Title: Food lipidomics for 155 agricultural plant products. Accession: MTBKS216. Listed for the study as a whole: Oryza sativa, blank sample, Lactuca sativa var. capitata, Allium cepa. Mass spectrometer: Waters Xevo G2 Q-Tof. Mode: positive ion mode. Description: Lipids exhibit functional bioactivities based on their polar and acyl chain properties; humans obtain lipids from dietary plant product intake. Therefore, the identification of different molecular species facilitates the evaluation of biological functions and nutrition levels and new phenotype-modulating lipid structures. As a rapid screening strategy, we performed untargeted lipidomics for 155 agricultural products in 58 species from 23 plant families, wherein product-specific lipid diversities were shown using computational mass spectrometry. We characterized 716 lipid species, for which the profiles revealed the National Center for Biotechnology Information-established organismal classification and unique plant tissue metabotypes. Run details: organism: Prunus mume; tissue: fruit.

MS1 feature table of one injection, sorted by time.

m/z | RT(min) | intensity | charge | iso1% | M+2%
981.918 | 11.29 | 5.7e2 | - | - | -
997.947 | 11.29 | 4.4e2 | - | - | -
1382.230 | 11.29 | 3.5e2 | - | - | -
1033.939 | 11.29 | 4.3e2 | - | - | -
167.034 | 11.29 | 4.0e2 | - | - | -
981.874 | 11.29 | 3.6e2 | - | - | -
688.489 | 11.29 | 3.6e2 | - | - | -
988.826 | 11.29 | 3.5e2 | - | - | -
236.997 | 11.29 | 6.3e2 | - | - | -
982.896 | 11.30 | 3.6e2 | - | - | -
1157.917 | 11.30 | 3.4e2 | - | - | -
190.957 | 11.31 | 7.6e2 | - | - | -
733.590 | 11.31 | 1.2e3 | - | - | -
1032.920 | 11.31 | 9.5e2 | - | - | -
980.911 | 11.31 | 7.5e2 | - | - | -
1006.892 | 11.32 | 1.2e3 | 1 | 45 | -
1069.017 | 11.32 | 5.6e2 | - | - | -
279.167 | 11.32 | 4.4e2 | - | - | -
188.957 | 11.32 | 1.1e3 | - | - | -
114.091 | 11.32 | 6.0e2 | - | - | -
125.109 | 11.32 | 5.3e2 | - | - | -
199.171 | 11.32 | 4.6e2 | - | - | -
1155.896 | 11.32 | 3.6e2 | - | - | -
215.019 | 11.32 | 7.2e2 | - | - | -
128.104 | 11.32 | 3.9e2 | - | - | -
392.280 | 11.33 | 5.6e2 | - | - | -
983.917 | 11.33 | 4.0e2 | - | - | -
1069.044 | 11.33 | 3.9e2 | - | - | -
139.126 | 11.33 | 4.3e2 | - | - | -
149.932 | 11.34 | 1.1e3 | - | - | -
733.604 | 11.34 | 7.7e2 | - | - | -
301.214 | 11.34 | 6.3e2 | - | - | -
995.910 | 11.34 | 3.4e2 | - | - | -
916.911 | 11.34 | 3.3e2 | - | - | -
1032.889 | 11.35 | 9.2e2 | - | - | -
188.962 | 11.35 | 6.6e2 | - | - | -
188.951 | 11.35 | 4.9e2 | - | - | -
155.113 | 11.35 | 4.7e2 | - | - | -
129.107 | 11.35 | 4.1e2 | - | - | -
1014.820 | 11.36 | 6.3e2 | - | - | -
1033.939 | 11.36 | 3.5e2 | - | - | -
756.556 | 11.37 | 4.3e2 | - | - | -
1034.919 | 11.37 | 4.3e2 | - | - | -
279.156 | 11.37 | 4.0e2 | - | - | -
169.133 | 11.38 | 1.1e3 | - | - | -
1007.926 | 11.38 | 3.4e2 | - | - | -
392.296 | 11.38 | 4.6e2 | - | - | -
151.125 | 11.38 | 3.3e2 | - | - | -
209.081 | 11.39 | 4.3e2 | - | - | -
734.582 | 11.40 | 4.5e2 | - | - | -
392.286 | 11.41 | 7.3e2 | - | - | -
1069.044 | 11.41 | 3.5e2 | - | - | -
427.388 | 11.41 | 3.3e2 | - | - | -
188.957 | 11.41 | 9.0e2 | - | - | -
301.217 | 11.41 | 5.7e2 | - | - | -
1285.001 | 11.42 | 9.9e2 | 1 | 123 | -
371.312 | 11.42 | 5.6e2 | - | - | -
188.951 | 11.42 | 4.5e2 | - | - | -
198.167 | 11.42 | 3.9e2 | - | - | -
129.101 | 11.42 | 7.6e2 | - | - | -
1068.041 | 11.42 | 5.3e2 | - | - | -
392.291 | 11.42 | 4.2e2 | - | - | -
1198.111 | 11.43 | 5.0e2 | - | - | -
789.652 | 11.43 | 4.0e2 | - | - | -
1239.160 | 11.43 | 3.8e2 | - | - | -
207.157 | 11.43 | 3.8e2 | - | - | -
111.088 | 11.43 | 3.7e2 | - | - | -
169.130 | 11.44 | 1.2e3 | - | - | -
167.033 | 11.44 | 5.1e2 | - | - | -
139.122 | 11.44 | 5.1e2 | - | - | -
1286.993 | 11.45 | 1.2e3 | - | - | -
1283.998 | 11.45 | 9.6e2 | - | - | -
155.115 | 11.45 | 6.2e2 | - | - | -
125.109 | 11.45 | 4.0e2 | - | - | -
129.105 | 11.45 | 4.0e2 | - | - | -
128.106 | 11.45 | 6.3e2 | - | - | -
125.106 | 11.45 | 5.8e2 | - | - | -
1288.012 | 11.46 | 4.7e2 | - | - | -
171.149 | 11.46 | 4.3e2 | - | - | -
183.151 | 11.46 | 9.7e2 | - | - | -
1285.028 | 11.47 | 3.9e2 | - | - | -
688.489 | 11.47 | 3.8e2 | - | - | -
149.932 | 11.47 | 9.1e2 | - | - | -
427.381 | 11.47 | 7.4e2 | - | - | -
1237.151 | 11.47 | 3.5e2 | - | - | -
114.091 | 11.47 | 3.3e2 | - | - | -
151.118 | 11.48 | 5.3e2 | - | - | -
155.118 | 11.48 | 3.7e2 | - | - | -
169.136 | 11.49 | 8.4e2 | - | - | -
215.016 | 11.49 | 6.4e2 | - | - | -
301.209 | 11.49 | 4.1e2 | - | - | -
279.155 | 11.49 | 6.1e2 | - | - | -
1287.991 | 11.49 | 3.3e2 | - | - | -
111.092 | 11.51 | 7.9e2 | - | - | -
1238.178 | 11.51 | 3.7e2 | - | - | -
149.024 | 11.52 | 1.1e3 | - | - | -
147.934 | 11.52 | 9.3e2 | - | - | -
427.373 | 11.53 | 8.8e2 | - | - | -
183.149 | 11.53 | 4.7e2 | - | - | -
1067.987 | 11.53 | 3.8e2 | - | - | -
871.600 | 11.54 | 3.9e2 | - | - | -
427.380 | 11.55 | 4.2e2 | - | - | -
916.902 | 11.55 | 4.1e2 | - | - | -
199.170 | 11.55 | 3.6e2 | - | - | -
1196.148 | 11.56 | 8.9e2 | - | - | -
151.120 | 11.56 | 3.9e2 | - | - | -
128.108 | 11.56 | 5.2e2 | - | - | -
215.018 | 11.57 | 7.7e2 | - | - | -
199.165 | 11.57 | 6.4e2 | - | - | -
392.288 | 11.57 | 5.8e2 | - | - | -
733.579 | 11.57 | 5.1e2 | - | - | -
167.038 | 11.57 | 4.0e2 | - | - | -
125.109 | 11.58 | 8.5e2 | - | - | -
301.213 | 11.59 | 6.5e2 | - | - | -
722.774 | 11.59 | 5.1e2 | - | - | -
942.919 | 11.59 | 3.6e2 | - | - | -
450.359 | 11.59 | 3.4e2 | - | - | -
209.153 | 11.59 | 3.4e2 | - | - | -
183.151 | 11.59 | 5.6e2 | - | - | -
690.494 | 11.59 | 4.9e2 | - | - | -
248.167 | 11.59 | 4.3e2 | - | - | -
171.154 | 11.59 | 3.4e2 | - | - | -
190.958 | 11.60 | 9.4e2 | - | - | -
871.596 | 11.60 | 5.7e2 | - | - | -
279.160 | 11.60 | 4.5e2 | - | - | -
338.342 | 11.60 | 4.2e2 | - | - | -
167.034 | 11.61 | 5.2e2 | - | - | -
236.995 | 11.62 | 4.5e2 | - | - | -
171.150 | 11.62 | 4.4e2 | - | - | -
207.157 | 11.62 | 3.9e2 | - | - | -
183.146 | 11.62 | 3.7e2 | - | - | -
190.961 | 11.62 | 7.6e2 | - | - | -
1168.047 | 11.63 | 6.0e2 | - | - | -
149.934 | 11.63 | 6.7e2 | - | - | -
188.959 | 11.63 | 1.1e3 | - | - | -
169.134 | 11.63 | 8.8e2 | - | - | -
139.125 | 11.63 | 5.7e2 | - | - | -
251.182 | 11.63 | 4.1e2 | - | - | -
789.655 | 11.64 | 5.9e2 | - | - | -
850.775 | 11.64 | 3.6e2 | - | - | -
129.102 | 11.65 | 5.1e2 | - | - | -
392.293 | 11.65 | 3.8e2 | - | - | -
171.138 | 11.65 | 7.4e2 | - | - | -
114.089 | 11.65 | 4.6e2 | - | - | -
167.032 | 11.65 | 3.5e2 | - | - | -
1208.087 | 11.66 | 5.8e2 | - | - | -
207.157 | 11.66 | 5.6e2 | - | - | -
1357.201 | 11.66 | 4.5e2 | 1 | 83 | -
816.678 | 11.66 | 3.4e2 | - | - | -
1210.105 | 11.66 | 3.9e2 | - | - | -
167.039 | 11.67 | 6.3e2 | - | - | -
1357.249 | 11.67 | 4.4e2 | - | - | -
139.121 | 11.67 | 3.4e2 | - | - | -
183.144 | 11.68 | 6.3e2 | - | - | -
279.156 | 11.69 | 4.3e2 | - | - | -
199.162 | 11.69 | 3.3e2 | - | - | -
183.150 | 11.69 | 5.4e2 | - | - | -
301.216 | 11.69 | 4.7e2 | - | - | -
111.096 | 11.70 | 5.0e2 | - | - | -
139.125 | 11.70 | 4.7e2 | - | - | -
338.339 | 11.70 | 4.9e2 | - | - | -
171.148 | 11.70 | 4.8e2 | - | - | -
129.102 | 11.70 | 4.2e2 | - | - | -
215.014 | 11.70 | 6.9e2 | - | - | -
241.207 | 11.71 | 3.6e2 | - | - | -
1257.947 | 11.71 | 5.0e2 | - | - | -
207.163 | 11.71 | 3.4e2 | - | - | -
188.956 | 11.72 | 1.1e3 | - | - | -
190.955 | 11.72 | 7.7e2 | - | - | -
1208.095 | 11.72 | 5.4e2 | - | - | -
1209.098 | 11.73 | 7.0e2 | - | - | -
1208.070 | 11.73 | 3.7e2 | - | - | -
125.106 | 11.73 | 6.0e2 | - | - | -
690.496 | 11.74 | 5.9e2 | - | - | -
125.109 | 11.74 | 5.0e2 | - | - | -
171.134 | 11.74 | 4.9e2 | - | - | -
155.119 | 11.74 | 4.1e2 | - | - | -
872.584 | 11.75 | 4.9e2 | - | - | -
151.122 | 11.75 | 4.1e2 | - | - | -
215.018 | 11.75 | 5.5e2 | - | - | -
128.107 | 11.75 | 4.8e2 | - | - | -
169.130 | 11.75 | 1.1e3 | - | - | -
815.662 | 11.77 | 3.9e2 | - | - | -
190.964 | 11.77 | 3.7e2 | - | - | -
142.117 | 11.78 | 4.4e2 | - | - | -
1130.040 | 11.78 | 7.7e2 | - | - | -
199.173 | 11.79 | 3.9e2 | - | - | -
1130.024 | 11.79 | 3.9e2 | - | - | -
207.154 | 11.79 | 3.4e2 | - | - | -
190.955 | 11.79 | 8.0e2 | - | - | -
1169.062 | 11.79 | 4.7e2 | - | - | -
251.187 | 11.79 | 3.6e2 | - | - | -
1167.042 | 11.79 | 1.2e3 | - | - | -
183.148 | 11.79 | 5.6e2 | - | - | -
871.555 | 11.79 | 4.4e2 | - | - | -
392.289 | 11.80 | 6.3e2 | - | - | -
139.121 | 11.80 | 3.6e2 | - | - | -
190.958 | 11.80 | 9.8e2 | - | - | -
301.214 | 11.80 | 6.0e2 | - | - | -
167.034 | 11.81 | 5.4e2 | - | - | -
